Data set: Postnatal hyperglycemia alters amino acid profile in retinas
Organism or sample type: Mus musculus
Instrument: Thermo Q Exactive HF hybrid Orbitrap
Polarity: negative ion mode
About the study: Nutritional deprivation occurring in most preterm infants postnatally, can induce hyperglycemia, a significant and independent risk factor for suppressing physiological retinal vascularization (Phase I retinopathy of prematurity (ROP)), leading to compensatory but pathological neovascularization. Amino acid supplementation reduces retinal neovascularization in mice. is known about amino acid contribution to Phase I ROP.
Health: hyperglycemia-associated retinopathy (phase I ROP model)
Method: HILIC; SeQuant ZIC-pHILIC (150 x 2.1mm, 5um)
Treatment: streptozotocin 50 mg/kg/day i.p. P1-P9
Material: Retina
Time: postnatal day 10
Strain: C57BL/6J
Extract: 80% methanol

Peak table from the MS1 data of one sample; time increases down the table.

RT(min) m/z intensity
13.82 401.060 2.9e6
13.82 259.022 1.1e6
13.84 303.083 8.6e6
13.84 285.072 1.1e6
13.84 151.037 5.9e5
13.87 275.088 1.7e6
13.87 607.174 3.6e5
13.91 425.080 7.9e5
14.09 289.067 5.7e5
14.11 535.085 2.5e5
14.18 146.045 2.0e5
14.29 236.023 8.9e5
14.39 205.035 1.9e5
14.41 209.029 3.2e5
14.46 166.974 2.8e5
14.54 611.145 3.6e6
14.54 305.068 1.8e6
14.54 247.057 2.5e5
14.56 88.987 1.6e6
14.56 261.072 3.6e5
14.65 204.998 2.8e5
14.67 194.935 2.9e5
14.71 96.976 2.3e5
14.82 96.959 4.1e7
14.82 194.926 2.5e7
14.82 196.922 2.3e6
14.82 442.017 4.4e5
14.82 118.941 3.9e5
14.82 195.926 3.4e5
14.82 97.958 3.0e5
14.82 176.916 2.7e5
14.82 336.016 2.1e5
14.84 196.931 3.7e5
14.84 314.877 2.7e5
14.86 173.008 2.1e6
14.86 216.909 9.6e5
14.86 129.018 5.8e5
14.86 96.942 4.6e5
14.88 138.969 2.1e5
14.88 194.975 2.0e5
